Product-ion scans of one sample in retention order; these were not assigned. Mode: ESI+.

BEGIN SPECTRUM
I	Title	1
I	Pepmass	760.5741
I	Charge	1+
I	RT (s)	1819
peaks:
(184.020 100); (281.098 3);
(283.063 3); (431.123 3);
(504.070 5); (505.142 4);
(524.225 3); (525.216 3);
(547.456 3); (575.503 12);
(606.594 4); (619.613 2);
(631.342 4); (652.287 3);
(716.644 2); (742.680 4);
(743.493 10)
END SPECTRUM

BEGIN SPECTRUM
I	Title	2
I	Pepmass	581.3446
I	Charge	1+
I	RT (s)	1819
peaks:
(147.115 6); (167.976 3);
(184.071 19); (185.074 4);
(189.160 3); (226.256 2);
(239.043 5); (295.106 3);
(337.019 39); (393.081 58);
(469.110 22); (495.447 2);
(509.273 3); (525.172 100);
(556.358 2); (564.492 2)
END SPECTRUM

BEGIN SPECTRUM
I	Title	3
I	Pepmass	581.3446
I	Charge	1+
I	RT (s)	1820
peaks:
(184.083 5); (393.180 2);
(396.461 3); (449.501 2);
(469.229 3); (493.352 3);
(496.310 2); (509.461 2);
(519.307 2); (520.504 5);
(521.301 7); (522.358 2);
(523.264 6); (525.182 100);
(526.200 14); (537.294 3);
(562.520 4); (563.500 20);
(564.684 7); (565.435 2);
(569.853 2); (572.478 3)
END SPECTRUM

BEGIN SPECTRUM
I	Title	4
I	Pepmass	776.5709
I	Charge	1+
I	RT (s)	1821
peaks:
(184.077 35); (283.005 11);
(335.101 8); (408.146 19);
(412.931 8); (492.507 12);
(515.449 8); (591.612 100);
(592.458 8); (600.370 11);
(610.482 11); (614.115 8);
(646.369 8); (657.200 9);
(658.844 8); (715.477 12);
(717.442 8); (732.576 12);
(733.746 11); (758.820 65);
(759.697 13); (772.069 8)
END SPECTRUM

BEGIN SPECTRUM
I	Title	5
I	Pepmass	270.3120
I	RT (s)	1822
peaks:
(158.152 3); (179.033 3);
(181.031 2); (211.909 4);
(227.922 1); (229.920 42);
(230.925 1); (239.916 11);
(270.312 100)
END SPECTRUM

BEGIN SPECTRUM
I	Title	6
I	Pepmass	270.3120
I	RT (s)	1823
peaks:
(122.024 5); (138.099 5);
(151.151 6); (156.204 5);
(158.107 8); (166.068 5);
(191.138 4); (192.205 7);
(200.122 15); (206.981 20);
(210.203 13); (211.174 5);
(224.111 9); (225.117 6);
(227.990 12); (234.166 12);
(235.126 15); (238.238 7);
(242.232 4); (252.077 100);
(253.127 69); (253.922 6)
END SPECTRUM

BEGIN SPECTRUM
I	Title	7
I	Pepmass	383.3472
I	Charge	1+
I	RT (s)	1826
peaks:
(109.060 96); (127.005 67);
(227.188 2); (239.208 8);
(251.251 2); (257.175 4);
(267.148 2); (271.082 2);
(287.218 2); (305.288 2);
(320.027 2); (323.275 4);
(325.224 4); (327.189 11);
(365.306 100); (366.254 5)
END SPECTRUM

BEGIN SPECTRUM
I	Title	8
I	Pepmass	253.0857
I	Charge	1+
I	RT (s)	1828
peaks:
(95.084 10); (97.100 4);
(98.983 5); (108.925 58);
(109.100 11); (116.966 42);
(123.115 9); (126.935 16);
(132.961 21); (133.099 5);
(135.114 5); (150.954 17);
(150.971 8); (168.981 100);
(193.000 14); (195.033 39);
(195.098 4); (211.012 6);
(229.920 69); (235.163 7);
(235.201 9); (239.916 14)
END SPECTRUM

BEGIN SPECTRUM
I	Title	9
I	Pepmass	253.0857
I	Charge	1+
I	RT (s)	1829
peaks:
(109.100 3); (111.126 7);
(133.120 3); (137.100 4);
(139.084 4); (141.018 2);
(147.121 3); (151.075 4);
(167.080 4); (169.068 5);
(175.159 7); (177.082 2);
(183.138 2); (192.991 46);
(194.978 100); (197.143 5);
(207.174 3); (211.011 69);
(217.240 18); (235.221 87);
(236.032 5)
END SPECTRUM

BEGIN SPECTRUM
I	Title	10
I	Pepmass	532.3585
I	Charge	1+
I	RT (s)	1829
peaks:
(104.106 5); (120.964 12);
(191.140 5); (194.999 13);
(213.121 8); (231.234 2);
(256.901 2); (326.103 3);
(369.331 37); (375.169 2);
(468.468 2); (471.278 15);
(472.279 2); (473.293 14);
(489.288 100)
END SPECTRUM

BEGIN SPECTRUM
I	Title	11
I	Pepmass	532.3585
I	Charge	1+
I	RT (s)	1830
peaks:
(391.271 3); (411.443 3);
(413.384 6); (417.088 3);
(442.511 3); (447.073 7);
(471.336 100); (472.157 7);
(473.374 9); (474.395 4);
(475.304 4); (487.462 7);
(489.314 86); (490.158 6);
(496.270 3); (497.401 5);
(502.521 7); (510.288 4);
(514.472 48); (515.445 39);
(522.857 5); (523.918 10)
END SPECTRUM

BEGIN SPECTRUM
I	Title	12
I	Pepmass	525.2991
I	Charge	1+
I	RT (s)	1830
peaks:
(91.053 13); (92.056 4);
(104.106 11); (105.109 3);
(117.068 100); (118.072 56);
(119.075 8); (184.071 10);
(185.075 2); (193.098 2);
(222.132 2); (239.042 9);
(337.018 3); (355.923 4);
(413.047 3); (469.111 27)
END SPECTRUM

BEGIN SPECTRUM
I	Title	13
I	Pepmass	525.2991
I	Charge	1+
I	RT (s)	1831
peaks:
(116.998 9); (117.979 7);
(193.067 5); (194.116 6);
(221.134 6); (222.105 7);
(223.103 3); (299.115 3);
(310.227 5); (311.244 4);
(325.168 12); (326.156 37);
(327.191 27); (401.283 13);
(402.258 63); (403.212 100);
(447.402 3); (467.441 2);
(469.160 8); (507.252 12);
(508.300 3)
END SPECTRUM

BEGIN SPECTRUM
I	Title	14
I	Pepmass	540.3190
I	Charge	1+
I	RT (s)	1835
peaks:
(197.062 5); (201.228 6);
(281.197 9); (285.225 6);
(327.208 14); (399.778 7);
(435.663 7); (455.045 6);
(477.714 6); (479.144 7);
(480.177 7); (481.007 6);
(482.367 11); (493.400 6);
(495.941 8); (497.205 11);
(506.480 6); (508.110 7);
(521.376 5); (522.430 69);
(523.398 100); (531.803 26)
END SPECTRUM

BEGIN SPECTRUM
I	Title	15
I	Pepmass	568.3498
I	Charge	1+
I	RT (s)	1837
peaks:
(213.120 2); (301.258 3);
(312.250 5); (329.288 2);
(394.748 2); (401.279 5);
(440.281 3); (477.378 2);
(481.519 3); (483.266 4);
(505.099 4); (507.507 7);
(508.398 6); (510.587 8);
(514.127 2); (523.344 100);
(524.260 4); (542.418 2);
(549.478 9); (550.464 23);
(551.548 47); (559.674 5)
END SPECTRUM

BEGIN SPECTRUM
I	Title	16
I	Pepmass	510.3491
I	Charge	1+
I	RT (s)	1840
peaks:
(369.297 30); (449.397 4);
(450.373 4); (452.055 3);
(492.302 100); (493.331 9)
END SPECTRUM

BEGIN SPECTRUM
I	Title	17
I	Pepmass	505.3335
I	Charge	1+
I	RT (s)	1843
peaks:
(108.020 6); (293.134 6);
(295.126 11); (371.673 6);
(376.367 6); (400.227 7);
(406.006 8); (411.221 6);
(417.250 13); (419.370 8);
(443.408 9); (445.297 26);
(446.527 16); (447.495 8);
(449.340 8); (460.990 11);
(463.394 11); (469.420 17);
(487.411 100); (488.385 85);
(489.093 25); (496.917 94)
END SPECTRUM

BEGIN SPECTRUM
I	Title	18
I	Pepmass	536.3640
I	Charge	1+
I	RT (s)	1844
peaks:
(104.106 5); (109.100 3);
(117.068 5); (149.043 26);
(155.008 5); (167.053 5);
(216.060 2); (221.081 5);
(223.060 4); (239.092 3);
(281.047 35); (299.057 42);
(321.311 5); (326.960 2);
(341.012 5); (344.971 11);
(359.024 6); (364.353 8);
(395.346 100); (415.031 22)
END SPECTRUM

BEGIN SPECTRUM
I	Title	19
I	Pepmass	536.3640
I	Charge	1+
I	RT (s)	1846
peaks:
(281.002 4); (395.329 34);
(475.368 4); (503.172 8);
(518.375 100); (519.181 20)
END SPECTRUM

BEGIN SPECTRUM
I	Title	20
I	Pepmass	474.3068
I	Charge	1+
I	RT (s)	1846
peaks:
(250.059 3); (306.121 33);
(325.305 33); (362.183 100);
(418.246 11)
END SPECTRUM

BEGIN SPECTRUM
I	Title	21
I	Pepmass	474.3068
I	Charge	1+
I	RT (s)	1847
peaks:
(325.402 36); (362.243 11);
(418.253 100); (456.480 4)
END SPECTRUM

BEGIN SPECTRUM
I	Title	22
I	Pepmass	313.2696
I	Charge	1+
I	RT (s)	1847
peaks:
(95.084 21); (111.042 13);
(123.116 14); (255.885 18);
(256.260 28); (313.270 100)
END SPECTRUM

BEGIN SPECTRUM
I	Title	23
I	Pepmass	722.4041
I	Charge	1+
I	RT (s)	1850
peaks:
(184.071 4); (191.140 2);
(213.122 18); (532.270 47);
(722.404 100)
END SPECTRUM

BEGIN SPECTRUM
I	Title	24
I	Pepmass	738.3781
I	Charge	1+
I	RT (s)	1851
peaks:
(229.059 2); (532.319 2);
(545.381 4); (548.256 80);
(549.078 2); (653.428 2);
(680.410 3); (681.352 4);
(682.348 5); (694.349 100);
(695.416 80); (719.571 3);
(720.377 4)
END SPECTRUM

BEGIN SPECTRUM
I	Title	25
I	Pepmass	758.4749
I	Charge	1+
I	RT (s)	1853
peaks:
(183.979 100); (281.057 23);
(355.138 7); (392.217 3);
(408.355 3); (429.075 14);
(503.109 25); (517.199 3);
(530.108 3); (573.570 4);
(617.549 7); (646.340 4);
(686.841 3); (695.603 4);
(698.622 9); (699.505 5);
(700.484 9); (714.111 5);
(715.160 4); (723.101 4);
(740.683 27); (741.581 7)
END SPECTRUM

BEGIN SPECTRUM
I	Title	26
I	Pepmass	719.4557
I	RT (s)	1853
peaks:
(124.998 3); (135.078 4);
(184.070 100); (185.074 9);
(191.140 17); (192.143 12);
(193.147 2); (282.101 4);
(500.263 2)
END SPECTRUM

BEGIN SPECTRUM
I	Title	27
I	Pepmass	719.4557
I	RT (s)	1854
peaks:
(183.976 12); (191.150 4);
(192.076 2); (411.293 3);
(500.373 3); (533.343 3);
(534.323 4); (590.289 3);
(645.279 5); (646.424 22);
(700.986 3); (701.769 14);
(702.477 100)
END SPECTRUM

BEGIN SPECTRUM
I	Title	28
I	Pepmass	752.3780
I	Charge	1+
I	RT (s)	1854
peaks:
(184.071 2); (191.140 2);
(213.122 5); (245.111 4);
(340.122 2); (530.254 12);
(546.249 3); (548.265 2);
(562.243 54); (652.290 2);
(694.335 2); (695.307 4);
(709.358 3); (752.377 100)
END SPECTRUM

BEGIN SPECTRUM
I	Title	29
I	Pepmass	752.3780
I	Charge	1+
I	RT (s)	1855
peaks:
(477.368 5); (530.301 78);
(546.245 16); (548.400 5);
(562.283 100); (563.219 5);
(693.642 2); (694.439 5);
(695.378 12); (696.414 8);
(708.410 9); (709.397 11);
(724.476 2); (734.574 6);
(735.719 3); (737.470 4)
END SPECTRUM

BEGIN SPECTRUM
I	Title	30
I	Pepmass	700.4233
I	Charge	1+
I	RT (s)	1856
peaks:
(91.934 3); (105.992 3);
(121.034 3); (127.168 3);
(139.000 3); (141.139 3);
(141.943 3); (184.070 24);
(191.139 7); (192.143 6);
(219.171 5); (221.081 4);
(264.091 23); (393.920 3);
(416.671 3); (482.255 29);
(483.253 6); (487.416 3);
(529.617 3); (700.422 100)
END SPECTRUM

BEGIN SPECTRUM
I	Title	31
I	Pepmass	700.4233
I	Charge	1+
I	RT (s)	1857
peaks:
(191.166 47); (264.142 8);
(325.367 3); (410.189 24);
(452.501 4); (466.281 3);
(482.422 34); (492.373 3);
(508.351 9); (510.436 2);
(531.755 4); (532.394 27);
(588.286 27); (615.332 4);
(641.602 4); (644.319 100);
(644.991 4); (654.988 3);
(669.954 5); (681.821 10);
(682.576 7); (683.802 6)
END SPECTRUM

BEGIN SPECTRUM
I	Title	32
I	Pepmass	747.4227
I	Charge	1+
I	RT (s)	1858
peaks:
(183.982 100); (185.041 2);
(191.046 3); (533.395 2);
(547.468 6); (556.291 2);
(606.585 4); (645.354 4);
(646.475 4); (655.766 3);
(686.249 2); (701.066 5);
(711.386 2); (728.682 6);
(729.553 14); (730.461 3);
(738.072 5)
END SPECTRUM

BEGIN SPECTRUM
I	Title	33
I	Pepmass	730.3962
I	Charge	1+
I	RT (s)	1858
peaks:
(109.100 8); (135.079 13);
(135.115 4); (137.095 3);
(149.094 7); (151.073 14);
(163.145 5); (165.088 5);
(177.125 26); (179.140 5);
(184.071 100); (185.152 4);
(189.125 6); (191.140 87);
(205.119 52); (207.135 45);
(339.283 9); (383.237 6);
(496.274 5); (524.266 8);
(687.275 5); (730.397 8)
END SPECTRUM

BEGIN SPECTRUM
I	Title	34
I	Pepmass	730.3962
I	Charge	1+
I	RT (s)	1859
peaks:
(468.217 29); (496.349 58);
(498.813 19); (511.411 36);
(512.254 27); (522.433 22);
(524.262 60); (540.229 32);
(546.958 22); (551.543 22);
(592.600 18); (627.610 17);
(645.254 34); (669.436 53);
(670.392 49); (674.388 100);
(683.715 18); (686.396 23);
(690.444 25); (702.424 90);
(712.397 78); (713.369 44)
END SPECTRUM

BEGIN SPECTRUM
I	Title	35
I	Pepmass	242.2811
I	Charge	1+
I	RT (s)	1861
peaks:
(99.105 4); (100.073 3);
(110.086 14); (113.143 15);
(123.149 3); (126.164 3);
(128.063 2); (139.055 8);
(182.069 9); (183.157 11);
(184.059 6); (186.123 5);
(196.189 6); (198.099 7);
(200.110 25); (206.156 5);
(207.257 16); (215.101 11);
(224.265 100); (225.174 50)
END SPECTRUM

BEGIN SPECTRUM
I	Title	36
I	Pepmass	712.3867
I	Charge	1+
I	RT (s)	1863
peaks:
(203.089 7); (237.073 5);
(273.326 5); (481.204 5);
(522.301 9); (528.755 10);
(542.718 5); (550.205 9);
(566.861 10); (592.837 5);
(594.830 5); (613.856 9);
(627.463 7); (628.812 7);
(652.609 8); (653.758 6);
(656.437 18); (666.552 6);
(668.320 5); (684.591 100);
(694.674 9); (695.425 6)
END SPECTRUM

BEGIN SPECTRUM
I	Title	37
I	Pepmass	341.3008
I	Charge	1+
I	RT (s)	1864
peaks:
(81.071 9); (85.046 5);
(97.079 16); (109.130 19);
(111.085 9); (123.053 16);
(125.153 4); (137.162 12);
(139.138 2); (151.101 5);
(165.188 4); (167.121 3);
(179.174 3); (193.205 3);
(249.315 12); (265.239 3);
(267.244 48); (285.257 100);
(323.166 4)
END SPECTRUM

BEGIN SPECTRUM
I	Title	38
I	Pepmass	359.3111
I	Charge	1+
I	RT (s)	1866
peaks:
(91.053 5); (95.084 3);
(107.130 2); (139.081 3);
(167.015 2); (227.924 4);
(229.919 8); (267.963 12);
(268.297 7); (269.962 21);
(318.852 100); (319.855 4);
(328.848 24); (341.301 5);
(343.154 2)
END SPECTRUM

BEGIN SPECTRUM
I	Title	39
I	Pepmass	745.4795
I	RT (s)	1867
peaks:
(124.998 3); (135.079 8);
(149.094 2); (184.071 100);
(185.074 6); (191.140 48);
(554.251 7); (555.255 12)
END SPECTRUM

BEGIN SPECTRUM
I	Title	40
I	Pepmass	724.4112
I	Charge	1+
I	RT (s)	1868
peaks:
(191.140 6); (192.144 3);
(213.122 44); (214.125 22);
(215.129 2); (532.271 40);
(533.273 100); (534.276 28);
(724.411 92)
END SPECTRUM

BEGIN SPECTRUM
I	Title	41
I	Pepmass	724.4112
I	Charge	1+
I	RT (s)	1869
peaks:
(213.044 3); (532.305 42);
(533.304 100); (534.285 27);
(535.356 2); (724.415 59)
END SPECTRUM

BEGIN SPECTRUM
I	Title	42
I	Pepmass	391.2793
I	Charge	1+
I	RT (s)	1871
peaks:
(113.068 28); (148.932 65);
(166.912 16); (251.010 4);
(260.296 3); (261.097 30);
(279.112 100)
END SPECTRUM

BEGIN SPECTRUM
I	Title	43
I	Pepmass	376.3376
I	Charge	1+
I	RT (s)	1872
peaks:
(151.024 11); (186.088 7);
(189.097 11); (244.088 12);
(264.177 8); (267.271 6);
(276.183 10); (280.024 7);
(288.101 34); (304.347 9);
(317.268 8); (318.194 8);
(320.113 7); (321.039 16);
(331.120 8); (332.004 12);
(333.211 11); (341.143 23);
(344.031 8); (346.273 8);
(358.346 36); (359.332 100)
END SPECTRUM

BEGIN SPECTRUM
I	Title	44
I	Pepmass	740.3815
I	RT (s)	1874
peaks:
(98.906 2); (106.845 2);
(112.088 2); (135.114 2);
(146.979 6); (152.019 3);
(153.931 2); (229.095 8);
(230.100 6); (231.095 4);
(439.876 2); (489.358 3);
(548.242 5); (549.245 14);
(550.241 9); (582.472 2);
(740.380 100)
END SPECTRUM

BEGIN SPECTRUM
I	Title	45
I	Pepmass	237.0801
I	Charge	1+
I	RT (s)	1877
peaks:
(116.966 75); (134.977 10);
(152.987 3); (195.033 100);
(237.080 7)
END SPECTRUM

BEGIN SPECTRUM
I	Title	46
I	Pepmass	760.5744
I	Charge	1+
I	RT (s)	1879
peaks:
(183.995 100); (281.014 4);
(283.094 3); (299.164 8);
(431.095 3); (485.309 13);
(504.309 3); (505.142 3);
(547.452 3); (570.327 4);
(575.590 17); (606.669 4);
(619.601 4); (631.211 3);
(675.267 3); (692.297 2);
(700.509 3); (701.407 2);
(702.609 2); (704.391 3);
(742.580 10); (743.604 14)
END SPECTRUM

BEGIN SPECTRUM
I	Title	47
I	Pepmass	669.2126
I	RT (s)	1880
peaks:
(270.241 11); (311.344 90);
(329.325 30); (443.945 19);
(447.190 25); (463.334 24);
(513.353 17); (520.630 22);
(545.070 19); (549.210 29);
(571.465 12); (581.175 14);
(587.281 100); (591.503 22);
(598.958 29); (612.291 13);
(613.125 56); (633.116 23);
(639.027 23); (650.746 30);
(651.475 52); (662.670 41)
END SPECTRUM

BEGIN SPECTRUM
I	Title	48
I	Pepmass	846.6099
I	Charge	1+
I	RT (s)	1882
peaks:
(184.157 4); (345.171 2);
(470.265 3); (482.379 2);
(582.371 3); (629.285 2);
(659.739 2); (660.653 5);
(661.712 100); (700.518 3);
(728.521 3); (737.762 3);
(757.544 2); (758.661 2);
(759.640 12); (761.494 5);
(783.429 3); (786.492 4);
(790.544 2); (799.596 2);
(811.071 4); (828.875 19)
END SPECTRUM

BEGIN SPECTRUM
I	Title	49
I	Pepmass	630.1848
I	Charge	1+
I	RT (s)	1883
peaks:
(207.999 21); (280.273 17);
(313.357 19); (339.401 81);
(381.422 39); (423.272 18);
(434.154 16); (444.306 20);
(510.608 18); (525.464 72);
(538.609 16); (543.534 100);
(545.085 39); (545.798 18);
(567.131 16); (570.215 25);
(572.289 72); (586.886 48);
(611.688 39); (612.574 67);
(613.421 41); (621.778 26)
END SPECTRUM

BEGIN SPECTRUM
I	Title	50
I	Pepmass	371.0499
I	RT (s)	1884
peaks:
(111.061 4); (128.974 18);
(147.002 13); (161.098 3);
(195.045 22); (203.027 3);
(241.069 31); (253.050 4);
(259.124 99); (269.003 4);
(283.149 2); (286.997 3);
(294.938 11); (301.315 2);
(310.997 12); (315.211 3);
(328.943 94); (352.207 2);
(353.116 36); (354.261 6);
(355.065 100); (362.332 3)
END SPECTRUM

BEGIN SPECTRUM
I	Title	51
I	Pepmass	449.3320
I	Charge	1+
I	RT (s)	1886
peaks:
(106.873 9); (109.074 24);
(117.009 11); (181.092 11);
(190.116 11); (195.132 9);
(318.852 23); (320.850 14);
(321.709 11); (323.898 8);
(358.895 31); (360.893 27);
(409.781 100); (419.774 22)
END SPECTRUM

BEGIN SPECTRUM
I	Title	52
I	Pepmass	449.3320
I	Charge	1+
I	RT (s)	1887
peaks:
(165.086 9); (181.056 13);
(243.121 34); (248.111 13);
(277.192 18); (279.198 9);
(319.371 8); (326.297 9);
(337.059 23); (339.344 12);
(361.347 15); (364.970 18);
(373.067 10); (389.265 28);
(393.139 96); (404.389 15);
(406.227 9); (407.116 9);
(415.745 8); (417.373 13);
(431.367 100); (432.521 26)
END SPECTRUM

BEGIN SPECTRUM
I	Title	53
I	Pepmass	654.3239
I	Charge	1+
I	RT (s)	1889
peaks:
(184.183 4); (306.203 4);
(329.326 5); (369.205 7);
(370.093 4); (408.202 4);
(448.213 4); (501.188 4);
(555.436 4); (569.137 7);
(572.682 4); (594.307 7);
(595.610 11); (596.505 8);
(598.377 7); (618.481 7);
(625.543 4); (635.724 5);
(636.777 16); (637.442 100);
(638.352 7); (645.250 4)
END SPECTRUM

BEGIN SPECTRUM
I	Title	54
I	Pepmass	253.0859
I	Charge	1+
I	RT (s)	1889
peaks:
(95.084 13); (98.983 7);
(108.925 70); (109.100 18);
(116.966 56); (123.079 6);
(123.115 6); (126.936 12);
(132.961 22); (133.099 5);
(150.954 18); (150.971 5);
(168.982 100); (193.000 15);
(195.033 38); (196.166 10);
(197.115 4); (211.029 5);
(229.920 57); (235.165 4);
(235.200 5); (239.916 19)
END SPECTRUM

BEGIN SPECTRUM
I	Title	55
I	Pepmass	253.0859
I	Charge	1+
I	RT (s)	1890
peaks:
(59.067 37); (97.134 3);
(123.124 3); (133.131 3);
(141.049 3); (147.079 5);
(151.179 3); (155.127 5);
(167.219 3); (169.031 4);
(175.007 4); (177.026 5);
(192.968 40); (195.018 100);
(197.155 6); (207.108 9);
(208.112 3); (211.049 67);
(217.253 19); (225.184 4);
(235.090 79); (236.184 4)
END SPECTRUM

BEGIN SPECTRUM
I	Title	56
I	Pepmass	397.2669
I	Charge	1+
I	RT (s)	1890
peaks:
(95.084 43); (97.100 32);
(98.983 32); (107.084 30);
(109.100 31); (112.953 19);
(118.099 22); (123.116 33);
(125.095 43); (171.100 45);
(189.109 25); (245.138 24);
(279.726 20); (323.220 100);
(338.201 24); (341.234 38)
END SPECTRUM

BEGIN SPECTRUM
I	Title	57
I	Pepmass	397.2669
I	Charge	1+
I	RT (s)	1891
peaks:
(209.134 9); (244.916 7);
(253.281 8); (266.142 9);
(271.252 18); (293.248 7);
(297.128 9); (299.260 7);
(309.206 11); (319.236 8);
(320.977 7); (323.329 26);
(337.261 17); (338.314 7);
(339.256 7); (341.245 9);
(351.203 9); (352.324 8);
(353.321 11); (361.289 23);
(379.191 100); (380.318 52)
END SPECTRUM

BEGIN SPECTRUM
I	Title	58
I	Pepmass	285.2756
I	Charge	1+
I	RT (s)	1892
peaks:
(89.111 8); (101.065 5);
(103.101 13); (117.154 8);
(125.106 6); (135.140 10);
(139.140 11); (143.111 12);
(159.158 6); (173.165 23);
(187.154 34); (195.168 10);
(201.259 15); (211.218 11);
(215.255 5); (223.190 24);
(225.140 23); (238.176 8);
(243.195 21); (249.258 6);
(265.332 6); (267.128 100)
END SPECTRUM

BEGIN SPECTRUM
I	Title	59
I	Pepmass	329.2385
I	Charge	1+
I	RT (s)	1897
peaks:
(99.030 4); (137.039 4);
(161.048 4); (175.038 13);
(176.904 6); (195.161 7);
(202.969 9); (209.090 23);
(215.127 7); (237.142 8);
(251.018 63); (252.984 100);
(255.123 18); (267.224 5);
(268.198 28); (269.160 14);
(271.155 5); (283.198 7);
(287.171 11); (297.181 4);
(311.225 44); (312.364 11)
END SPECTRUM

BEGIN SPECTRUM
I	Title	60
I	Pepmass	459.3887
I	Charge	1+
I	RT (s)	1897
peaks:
(116.973 6); (132.005 4);
(134.000 21); (158.000 15);
(173.030 4); (175.026 100);
(193.036 5); (227.919 2);
(316.898 8); (339.285 3);
(347.137 4); (400.262 3);
(400.990 11); (401.241 7);
(403.196 17)
END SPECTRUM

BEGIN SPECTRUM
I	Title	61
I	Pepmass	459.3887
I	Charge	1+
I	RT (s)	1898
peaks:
(175.033 85); (175.968 5);
(209.042 6); (249.052 6);
(253.215 4); (311.159 5);
(339.316 8); (361.196 7);
(371.208 5); (372.390 10);
(379.222 8); (385.284 6);
(393.201 6); (399.297 23);
(401.045 100); (403.193 65);
(403.855 8); (405.367 5);
(413.218 5); (430.777 7);
(441.303 87); (442.368 25)
END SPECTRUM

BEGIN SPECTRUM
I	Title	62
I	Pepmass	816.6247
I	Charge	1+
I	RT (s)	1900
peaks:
(184.090 7); (341.318 4);
(385.388 3); (547.262 6);
(631.723 3); (755.580 2);
(757.606 18); (780.745 2);
(798.575 14); (799.706 100)
END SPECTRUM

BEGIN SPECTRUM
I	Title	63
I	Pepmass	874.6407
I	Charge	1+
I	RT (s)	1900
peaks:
(112.068 3); (127.162 4);
(184.071 100); (201.994 3);
(295.820 4); (316.712 3);
(356.659 4); (466.351 4);
(503.151 6); (540.903 4);
(590.176 6); (642.922 4);
(656.318 5); (689.630 9);
(691.510 8); (692.376 4);
(787.416 18); (835.858 4)
END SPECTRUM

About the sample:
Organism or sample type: Homo sapiens
Instrument: LTQ Orbitrap Velos
Preparation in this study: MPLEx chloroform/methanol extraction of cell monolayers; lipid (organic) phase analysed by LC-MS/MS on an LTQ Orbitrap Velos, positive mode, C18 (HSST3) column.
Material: cultured lung cells, lipid extract
Treatment: pandemic H1N1 influenza virus (Cal04)
Extract: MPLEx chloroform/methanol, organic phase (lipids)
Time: 24 h
Strain: Calu-3
Method: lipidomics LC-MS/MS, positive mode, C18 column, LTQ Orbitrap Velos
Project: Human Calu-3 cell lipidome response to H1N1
